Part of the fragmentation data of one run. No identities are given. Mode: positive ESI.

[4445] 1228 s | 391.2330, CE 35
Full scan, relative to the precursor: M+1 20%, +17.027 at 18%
{"mz_array": [149.115, 166.976, 193.188, 211.215, 229.062, 278.976, 372.438, 373.087],
 "intensity_array": [610, 134, 68, 241, 1000, 151, 55, 193]}

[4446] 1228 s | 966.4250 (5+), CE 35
{"mz_array": [647.311, 744.363, 745.510, 945.220, 947.160, 948.951, 950.019, 951.037, 952.270, 1012.863, 1017.020, 1041.924, 1157.794, 1166.458, 1168.598, 1170.861, 1174.973, 1179.503, 1181.493, 1186.402, 1362.025, 1362.934],
 "intensity_array": [475, 1000, 393, 312, 680, 345, 380, 378, 555, 293, 305, 315, 685, 387, 308, 558, 800, 606, 796, 631, 854, 331]}

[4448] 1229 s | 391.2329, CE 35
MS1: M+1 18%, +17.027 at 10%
{"mz_array": [149.045, 167.087, 193.126, 211.174, 229.104, 260.313, 278.979, 345.116, 355.040, 373.212],
 "intensity_array": [772, 150, 78, 322, 1000, 85, 180, 46, 60, 166]}

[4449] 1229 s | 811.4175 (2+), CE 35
{"mz_array": [665.857, 666.581, 679.818, 680.499, 722.593, 736.596, 737.556, 788.129, 789.025, 793.595, 801.713, 1065.473, 1164.556, 1165.596, 1221.568, 1222.626],
 "intensity_array": [75, 72, 273, 325, 154, 1000, 149, 158, 43, 79, 59, 78, 150, 101, 70, 43]}

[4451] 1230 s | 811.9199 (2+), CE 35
{"mz_array": [666.377, 667.141, 680.450, 681.419, 722.797, 723.564, 728.143, 736.805, 737.513, 788.567, 793.806, 802.279, 995.502, 1065.616, 1066.539, 1164.481, 1165.511, 1166.533, 1222.580],
 "intensity_array": [104, 45, 646, 44, 121, 59, 65, 1000, 392, 228, 133, 106, 42, 53, 65, 64, 192, 65, 86]}

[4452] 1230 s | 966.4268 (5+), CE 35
{"mz_array": [647.295, 744.338, 745.405, 936.529, 940.091, 941.639, 946.917, 948.783, 950.445, 1041.956, 1140.017, 1153.192, 1157.656, 1170.251, 1174.976, 1175.688, 1176.726, 1179.581, 1181.836, 1356.429, 1361.903, 1362.862],
 "intensity_array": [400, 1000, 343, 339, 331, 367, 710, 392, 595, 339, 348, 577, 542, 762, 681, 449, 355, 985, 568, 419, 648, 423]}

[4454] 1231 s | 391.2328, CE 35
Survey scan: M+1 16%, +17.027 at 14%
{"mz_array": [135.109, 149.025, 167.021, 175.130, 193.140, 211.063, 229.094, 278.941, 354.975, 372.399, 373.082],
 "intensity_array": [70, 664, 152, 112, 185, 655, 1000, 130, 53, 92, 268]}

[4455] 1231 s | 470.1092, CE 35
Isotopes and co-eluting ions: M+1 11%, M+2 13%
{"mz_array": [219.027, 341.034, 348.111, 380.145, 451.996],
 "intensity_array": [99, 57, 1000, 147, 74]}

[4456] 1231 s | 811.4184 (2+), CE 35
{"mz_array": [665.773, 666.514, 680.097, 681.025, 722.396, 723.069, 727.734, 736.415, 737.048, 737.964, 788.141, 789.086, 793.165, 794.033, 801.952, 994.463, 1065.467, 1066.505, 1164.527, 1165.557, 1221.647, 1222.640],
 "intensity_array": [99, 88, 775, 178, 109, 139, 79, 1000, 822, 50, 286, 64, 119, 71, 67, 68, 111, 59, 240, 137, 99, 66]}

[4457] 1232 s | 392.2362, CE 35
{"mz_array": [148.990, 175.224, 198.079, 217.272, 229.140, 230.161, 271.095, 301.995, 303.173, 310.021, 318.990, 323.852, 346.287, 349.671, 351.005, 355.388, 359.075, 363.725, 374.122, 375.330, 376.103, 377.236],
 "intensity_array": [325, 124, 179, 110, 101, 163, 119, 129, 214, 668, 102, 279, 243, 125, 167, 193, 338, 234, 1000, 162, 148, 216]}

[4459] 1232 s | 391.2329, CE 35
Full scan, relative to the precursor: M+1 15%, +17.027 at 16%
{"mz_array": [149.053, 167.072, 175.166, 193.094, 211.112, 229.067, 279.070, 373.007],
 "intensity_array": [809, 161, 146, 157, 630, 1000, 140, 387]}

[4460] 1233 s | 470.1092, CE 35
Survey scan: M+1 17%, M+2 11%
{"mz_array": [219.192, 340.758, 348.066, 380.039, 452.044],
 "intensity_array": [73, 55, 1000, 200, 91]}

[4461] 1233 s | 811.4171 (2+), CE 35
{"mz_array": [666.050, 680.089, 681.043, 722.342, 723.197, 736.557, 737.471, 788.068, 789.001, 793.134, 801.625, 1065.468, 1066.561, 1164.564, 1165.548, 1221.559, 1222.588],
 "intensity_array": [139, 512, 110, 89, 63, 1000, 166, 206, 51, 56, 64, 60, 57, 191, 90, 84, 50]}

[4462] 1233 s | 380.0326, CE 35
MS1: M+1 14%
{"mz_array": [251.057, 311.150, 311.906],
 "intensity_array": [96, 117, 1000]}

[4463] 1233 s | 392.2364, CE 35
{"mz_array": [149.089, 167.030, 168.062, 181.203, 198.016, 230.145, 279.918, 287.316, 302.244, 310.301, 323.773, 330.061, 332.915, 346.043, 347.323, 351.065, 355.131, 356.161, 359.135, 374.172, 377.268, 378.293],
 "intensity_array": [114, 202, 107, 527, 151, 339, 142, 174, 128, 807, 142, 134, 163, 212, 173, 102, 121, 367, 478, 1000, 176, 133]}

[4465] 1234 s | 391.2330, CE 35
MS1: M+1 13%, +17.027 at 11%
{"mz_array": [149.106, 167.098, 193.229, 211.217, 229.127, 260.754, 278.938, 354.938, 373.252],
 "intensity_array": [1000, 237, 207, 502, 774, 71, 262, 44, 167]}

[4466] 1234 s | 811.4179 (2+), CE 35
{"mz_array": [666.089, 679.892, 680.532, 722.639, 727.780, 736.620, 737.532, 788.129, 793.272, 1065.515, 1164.539, 1165.558, 1221.554, 1222.584],
 "intensity_array": [100, 279, 268, 139, 44, 1000, 130, 186, 64, 66, 158, 99, 63, 46]}

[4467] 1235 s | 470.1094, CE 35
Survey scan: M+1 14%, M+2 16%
{"mz_array": [219.148, 251.133, 340.832, 348.131, 380.057, 452.143],
 "intensity_array": [102, 56, 92, 1000, 492, 142]}

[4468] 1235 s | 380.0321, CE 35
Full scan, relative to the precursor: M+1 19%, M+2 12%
{"mz_array": [251.108, 311.205, 311.955],
 "intensity_array": [71, 116, 1000]}

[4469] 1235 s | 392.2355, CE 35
{"mz_array": [148.954, 150.111, 167.110, 181.143, 195.058, 198.019, 229.003, 230.261, 309.965, 324.057, 338.674, 346.105, 347.133, 350.796, 355.246, 355.996, 359.043, 364.124, 374.123, 375.752, 377.024, 382.821],
 "intensity_array": [560, 232, 381, 278, 182, 196, 353, 412, 1000, 552, 171, 204, 142, 138, 596, 567, 198, 215, 941, 150, 285, 276]}

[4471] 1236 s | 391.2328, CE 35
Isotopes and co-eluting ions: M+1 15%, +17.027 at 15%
{"mz_array": [149.081, 167.101, 193.145, 211.080, 229.196, 258.866, 260.026, 260.976, 279.123, 301.091, 345.214, 346.868, 349.924, 355.177, 373.055, 374.154, 375.038, 375.987, 381.695, 382.356],
 "intensity_array": [1000, 171, 85, 93, 819, 48, 83, 51, 217, 66, 84, 65, 57, 84, 457, 46, 114, 109, 178, 51]}

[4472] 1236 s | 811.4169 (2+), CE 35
{"mz_array": [665.750, 666.549, 680.127, 681.081, 722.674, 727.718, 736.565, 737.502, 788.038, 789.012, 793.155, 793.939, 801.649, 1065.471, 1066.496, 1164.555, 1165.557, 1221.568, 1222.637],
 "intensity_array": [75, 85, 430, 76, 112, 49, 1000, 169, 174, 43, 68, 44, 46, 67, 46, 141, 99, 49, 48]}

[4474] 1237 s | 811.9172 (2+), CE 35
{"mz_array": [666.430, 679.837, 680.510, 681.579, 722.839, 723.573, 728.028, 736.797, 737.520, 788.436, 789.258, 793.738, 802.306, 1066.484, 1164.621, 1165.559, 1166.563, 1222.645, 1223.711],
 "intensity_array": [184, 114, 549, 64, 154, 71, 57, 1000, 505, 225, 83, 113, 120, 81, 88, 175, 63, 72, 47]}

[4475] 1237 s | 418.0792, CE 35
{"mz_array": [133.139, 216.228, 217.088, 255.123, 304.066, 308.312, 313.333, 346.273, 364.241, 372.212, 373.344, 374.192, 377.084, 381.394, 385.357, 386.991, 399.129, 399.972, 403.347, 406.463, 408.658, 409.962],
 "intensity_array": [177, 841, 608, 442, 222, 275, 262, 194, 378, 1000, 678, 327, 259, 344, 367, 305, 633, 773, 591, 242, 388, 232]}

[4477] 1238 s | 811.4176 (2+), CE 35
{"mz_array": [665.885, 666.533, 679.812, 680.525, 722.574, 727.773, 736.305, 736.914, 737.515, 788.097, 788.892, 793.194, 794.103, 801.714, 994.481, 1065.440, 1066.494, 1164.554, 1165.504, 1166.583, 1221.599, 1222.635],
 "intensity_array": [141, 125, 461, 583, 258, 83, 1000, 799, 250, 260, 82, 113, 69, 87, 62, 123, 98, 269, 176, 69, 96, 92]}

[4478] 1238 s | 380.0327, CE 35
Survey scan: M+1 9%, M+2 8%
{"mz_array": [251.130, 311.911],
 "intensity_array": [64, 1000]}

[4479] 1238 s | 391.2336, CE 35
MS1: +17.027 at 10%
{"mz_array": [149.002, 167.109, 211.089, 229.198, 278.835, 301.243, 307.996, 309.073, 323.139, 324.281, 331.131, 332.241, 345.050, 346.904, 349.846, 353.378, 355.120, 363.218, 373.049, 373.722, 375.869, 382.085],
 "intensity_array": [949, 211, 70, 1000, 179, 58, 48, 45, 56, 126, 57, 62, 276, 48, 123, 74, 74, 49, 556, 82, 114, 181]}

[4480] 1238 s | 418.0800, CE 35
{"mz_array": [158.973, 216.179, 217.248, 235.144, 240.918, 255.246, 285.205, 316.389, 328.070, 343.968, 372.344, 373.308, 374.205, 376.891, 381.050, 386.992, 388.160, 391.160, 393.177, 399.738, 400.363, 403.291],
 "intensity_array": [301, 1000, 956, 241, 291, 227, 180, 221, 273, 299, 320, 230, 358, 492, 213, 324, 302, 279, 241, 605, 674, 181]}

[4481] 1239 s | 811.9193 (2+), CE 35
{"mz_array": [666.602, 680.253, 681.079, 722.869, 723.637, 728.206, 736.818, 737.551, 788.575, 793.781, 794.579, 802.155, 1066.449, 1164.574, 1165.592, 1166.574, 1222.621],
 "intensity_array": [147, 509, 219, 131, 42, 63, 1000, 453, 251, 110, 44, 77, 74, 81, 198, 70, 79]}

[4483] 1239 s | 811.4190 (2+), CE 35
{"mz_array": [665.774, 666.477, 680.112, 681.054, 722.585, 727.746, 728.457, 736.421, 737.050, 737.993, 788.087, 789.107, 792.849, 793.450, 801.918, 994.526, 1065.414, 1164.523, 1165.542, 1166.612, 1221.597, 1222.627],
 "intensity_array": [107, 109, 783, 118, 191, 88, 48, 1000, 834, 53, 286, 86, 69, 68, 81, 62, 126, 255, 157, 50, 115, 59]}

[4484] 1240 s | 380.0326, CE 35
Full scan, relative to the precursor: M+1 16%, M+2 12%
{"mz_array": [251.146, 311.925],
 "intensity_array": [61, 1000]}

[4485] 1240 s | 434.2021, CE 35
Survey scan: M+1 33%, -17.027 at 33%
{"mz_array": [127.077, 133.077, 145.142, 147.157, 163.042, 171.194, 189.188, 201.069, 207.123, 219.154, 236.975, 241.059, 254.300, 254.985, 258.251, 258.903, 285.015, 293.832, 295.035, 302.087, 416.140, 416.831],
 "intensity_array": [48, 153, 68, 70, 56, 113, 289, 235, 108, 195, 73, 97, 99, 611, 165, 601, 880, 49, 1000, 78, 50, 113]}

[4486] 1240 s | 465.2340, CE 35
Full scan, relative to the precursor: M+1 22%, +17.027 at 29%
{"mz_array": [242.027, 285.145, 303.142, 332.903, 344.138, 359.092, 375.765, 376.688, 383.872, 405.929, 415.810, 417.170, 419.056, 421.222, 429.173, 440.950, 447.063, 448.089, 450.025, 453.316, 455.711, 456.333],
 "intensity_array": [104, 498, 178, 98, 68, 84, 97, 114, 163, 126, 69, 70, 273, 71, 116, 75, 1000, 156, 133, 170, 133, 111]}

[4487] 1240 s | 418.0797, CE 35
{"mz_array": [167.039, 173.094, 216.168, 217.125, 233.233, 255.037, 286.026, 301.908, 314.210, 315.335, 360.236, 372.097, 373.215, 374.203, 377.122, 387.281, 388.160, 394.071, 397.116, 399.323, 400.339, 401.159],
 "intensity_array": [348, 172, 836, 1000, 186, 114, 93, 77, 101, 115, 95, 754, 152, 164, 99, 859, 416, 145, 130, 408, 456, 94]}

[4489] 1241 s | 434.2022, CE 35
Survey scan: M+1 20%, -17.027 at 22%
{"mz_array": [133.116, 145.142, 147.158, 150.118, 162.965, 171.081, 189.088, 201.072, 207.015, 219.137, 222.963, 231.235, 241.063, 249.179, 254.948, 258.980, 276.938, 285.008, 295.042, 302.168, 416.053, 416.749],
 "intensity_array": [123, 57, 60, 87, 88, 90, 289, 295, 128, 251, 66, 54, 138, 46, 785, 550, 113, 1000, 999, 157, 86, 68]}

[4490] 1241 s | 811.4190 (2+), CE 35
{"mz_array": [666.100, 679.817, 680.501, 722.656, 723.477, 728.167, 736.374, 737.033, 737.940, 788.049, 789.040, 793.117, 794.071, 801.646, 994.583, 1065.433, 1066.431, 1164.621, 1165.603, 1166.552, 1221.595, 1222.514],
 "intensity_array": [230, 436, 522, 210, 44, 106, 1000, 872, 69, 294, 99, 119, 70, 116, 56, 126, 66, 278, 169, 56, 128, 87]}

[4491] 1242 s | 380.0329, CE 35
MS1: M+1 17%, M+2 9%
{"mz_array": [251.133, 311.248, 311.951],
 "intensity_array": [63, 156, 1000]}

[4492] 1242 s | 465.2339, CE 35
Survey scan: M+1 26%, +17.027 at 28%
{"mz_array": [285.108, 295.291, 303.053, 318.225, 324.405, 336.134, 344.153, 382.290, 394.061, 401.163, 403.093, 405.336, 415.275, 419.087, 421.353, 427.151, 429.105, 432.981, 438.228, 445.881, 447.190, 448.549],
 "intensity_array": [128, 81, 265, 75, 133, 61, 91, 80, 93, 97, 141, 94, 107, 83, 88, 85, 352, 80, 78, 140, 1000, 115]}

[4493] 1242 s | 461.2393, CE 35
{"mz_array": [177.191, 213.209, 379.832, 384.357, 414.019, 415.298, 417.368, 427.859, 430.113, 441.087, 442.984, 444.383, 445.037, 445.808],
 "intensity_array": [65, 132, 41, 84, 56, 51, 40, 91, 150, 56, 1000, 41, 159, 51]}

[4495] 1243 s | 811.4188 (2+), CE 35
{"mz_array": [665.822, 666.518, 680.063, 681.025, 722.651, 736.573, 737.590, 788.141, 793.258, 802.114, 994.492, 1065.473, 1066.499, 1164.502, 1165.551, 1221.560, 1222.599],
 "intensity_array": [102, 64, 511, 104, 134, 1000, 177, 188, 96, 48, 43, 82, 50, 158, 121, 62, 42]}

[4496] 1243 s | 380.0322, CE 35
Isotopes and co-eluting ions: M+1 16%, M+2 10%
{"mz_array": [251.164, 311.873],
 "intensity_array": [55, 1000]}

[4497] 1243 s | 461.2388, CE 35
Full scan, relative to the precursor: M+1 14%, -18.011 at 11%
{"mz_array": [177.128, 213.109, 413.873, 415.165, 425.232, 427.884, 429.201, 430.078, 442.997, 444.216, 445.032, 446.103],
 "intensity_array": [131, 112, 49, 52, 74, 60, 46, 67, 1000, 45, 222, 62]}

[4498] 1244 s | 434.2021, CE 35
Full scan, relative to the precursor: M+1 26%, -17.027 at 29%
{"mz_array": [132.977, 147.166, 171.156, 189.144, 201.157, 207.015, 219.102, 223.004, 231.027, 237.032, 241.045, 248.976, 254.301, 254.974, 257.727, 258.813, 276.899, 285.037, 294.365, 295.008, 302.069, 416.375],
 "intensity_array": [111, 86, 70, 245, 249, 131, 261, 68, 54, 97, 112, 53, 59, 586, 81, 661, 68, 829, 146, 1000, 93, 195]}

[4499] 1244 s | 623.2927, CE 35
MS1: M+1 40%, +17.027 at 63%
{"mz_array": [213.130, 411.190, 413.146, 415.238, 431.168, 443.239, 448.086, 455.889, 457.074, 460.479, 461.298, 471.272, 476.122, 558.481, 559.161, 577.328, 579.039, 587.240, 591.150, 604.362, 605.256, 610.215],
 "intensity_array": [134, 1000, 160, 428, 149, 137, 171, 127, 147, 177, 243, 126, 134, 203, 926, 155, 180, 144, 277, 214, 507, 217]}

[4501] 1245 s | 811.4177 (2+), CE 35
{"mz_array": [665.826, 666.726, 680.068, 681.001, 722.686, 727.758, 736.572, 737.572, 788.114, 789.008, 793.189, 1065.438, 1164.522, 1165.583, 1221.567, 1222.546],
 "intensity_array": [79, 64, 460, 74, 124, 40, 1000, 137, 157, 53, 64, 75, 149, 105, 66, 47]}

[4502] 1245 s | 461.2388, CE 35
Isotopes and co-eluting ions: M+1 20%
{"mz_array": [177.183, 213.117, 299.080, 375.139, 379.732, 413.974, 425.118, 428.231, 429.960, 442.997, 444.981, 451.886],
 "intensity_array": [87, 107, 51, 50, 43, 52, 59, 63, 163, 1000, 240, 55]}

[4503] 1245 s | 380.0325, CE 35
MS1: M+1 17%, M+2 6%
{"mz_array": [251.037, 311.940],
 "intensity_array": [59, 1000]}

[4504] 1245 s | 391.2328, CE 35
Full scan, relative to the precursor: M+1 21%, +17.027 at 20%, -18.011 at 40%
{"mz_array": [149.087, 167.040, 199.153, 211.201, 229.217, 247.136, 260.936, 279.055, 282.800, 303.328, 331.115, 343.046, 345.097, 349.793, 355.112, 359.389, 362.879, 364.279, 373.243, 375.119, 376.055, 377.012],
 "intensity_array": [1000, 334, 81, 181, 668, 81, 85, 276, 76, 105, 119, 107, 502, 204, 95, 124, 133, 115, 877, 134, 169, 69]}

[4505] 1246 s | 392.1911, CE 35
{"mz_array": [195.114, 213.051],
 "intensity_array": [154, 1000]}

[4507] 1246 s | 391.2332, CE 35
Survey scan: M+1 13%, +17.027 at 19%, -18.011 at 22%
{"mz_array": [148.992, 167.022, 211.162, 229.196, 278.320, 279.085, 303.213, 344.893, 354.894, 372.350, 373.177],
 "intensity_array": [1000, 211, 255, 156, 65, 336, 48, 69, 44, 129, 480]}

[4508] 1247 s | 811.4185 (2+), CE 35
{"mz_array": [666.047, 667.074, 680.090, 680.979, 722.692, 723.481, 727.722, 728.459, 736.312, 737.024, 737.969, 788.111, 788.951, 792.866, 793.575, 801.765, 1065.486, 1066.471, 1164.547, 1165.572, 1221.531, 1222.579],
 "intensity_array": [211, 57, 672, 141, 208, 68, 89, 43, 813, 1000, 53, 304, 76, 53, 91, 127, 86, 64, 236, 159, 98, 85]}

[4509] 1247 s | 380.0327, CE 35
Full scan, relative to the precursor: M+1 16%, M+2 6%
{"mz_array": [251.174, 311.872],
 "intensity_array": [56, 1000]}

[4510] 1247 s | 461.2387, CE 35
{"mz_array": [195.201, 299.172, 315.004, 341.033, 414.074, 415.124, 424.464, 425.253, 428.019, 430.016, 443.022, 445.011],
 "intensity_array": [44, 63, 43, 50, 46, 69, 72, 53, 83, 158, 1000, 134]}

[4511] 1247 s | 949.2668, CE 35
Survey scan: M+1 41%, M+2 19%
{"mz_array": [380.003, 431.218, 459.188, 530.266, 533.198, 534.769, 610.499, 667.192, 711.157, 745.169, 765.352, 768.753, 786.595, 787.238, 790.645, 837.435, 897.410, 905.275, 910.459, 913.178, 930.159, 931.286],
 "intensity_array": [410, 360, 825, 438, 587, 620, 323, 468, 432, 335, 528, 473, 710, 664, 778, 691, 627, 606, 1000, 630, 638, 333]}

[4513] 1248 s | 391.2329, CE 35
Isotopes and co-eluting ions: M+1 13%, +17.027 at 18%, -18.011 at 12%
{"mz_array": [121.090, 149.031, 167.066, 211.163, 229.171, 259.984, 271.114, 279.076, 304.973, 315.756, 319.286, 327.156, 345.068, 347.119, 349.806, 354.929, 360.125, 361.219, 373.107, 376.122, 377.326],
 "intensity_array": [44, 1000, 196, 144, 233, 43, 47, 178, 57, 51, 52, 51, 67, 46, 79, 59, 72, 42, 592, 67, 87]}

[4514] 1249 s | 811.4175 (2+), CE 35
{"mz_array": [665.820, 666.556, 680.092, 681.010, 722.604, 727.690, 736.586, 737.595, 787.770, 788.523, 793.180, 1065.497, 1066.488, 1164.551, 1165.580, 1221.560, 1222.548],
 "intensity_array": [71, 65, 446, 75, 112, 41, 1000, 199, 96, 118, 72, 80, 45, 153, 95, 66, 48]}

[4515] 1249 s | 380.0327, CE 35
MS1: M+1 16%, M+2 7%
{"mz_array": [251.063, 311.932],
 "intensity_array": [52, 1000]}

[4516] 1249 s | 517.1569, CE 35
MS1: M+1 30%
{"mz_array": [230.853, 269.110, 288.144, 295.056, 305.004, 317.294, 341.961, 355.096, 411.099, 413.852, 426.760, 431.296, 435.343, 452.921, 471.099, 473.105, 475.939, 480.581, 498.253, 499.143, 501.007, 502.008],
 "intensity_array": [130, 124, 146, 216, 102, 122, 141, 201, 169, 130, 169, 146, 254, 198, 1000, 911, 211, 156, 904, 962, 613, 409]}

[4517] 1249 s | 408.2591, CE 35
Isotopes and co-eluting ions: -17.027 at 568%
{"mz_array": [270.701, 304.094, 333.319, 334.133, 335.809, 339.143, 345.198, 356.372, 362.028, 364.178, 365.040, 367.040, 368.245, 372.201, 380.381, 386.154, 387.468, 389.989, 391.174, 392.994, 394.012, 399.055],
 "intensity_array": [212, 276, 195, 201, 403, 149, 373, 493, 1000, 407, 517, 477, 231, 412, 288, 265, 435, 570, 969, 824, 219, 389]}

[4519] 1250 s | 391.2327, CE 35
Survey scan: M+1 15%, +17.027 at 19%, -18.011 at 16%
{"mz_array": [149.036, 166.983, 175.051, 211.146, 229.064, 241.134, 269.174, 271.257, 279.063, 294.794, 301.169, 304.926, 307.871, 309.710, 319.000, 345.134, 347.302, 349.814, 355.113, 360.099, 372.959, 375.028],
 "intensity_array": [1000, 312, 88, 162, 260, 64, 90, 56, 274, 60, 120, 59, 65, 47, 57, 81, 43, 302, 57, 52, 486, 90]}

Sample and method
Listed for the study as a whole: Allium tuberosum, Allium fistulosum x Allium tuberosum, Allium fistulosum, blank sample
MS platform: LTQ-FT (Thermo Fisher Scientific)
Sample: cultivar: Kinumidori; organism: Allium tuberosum; tissue: leaf
Title: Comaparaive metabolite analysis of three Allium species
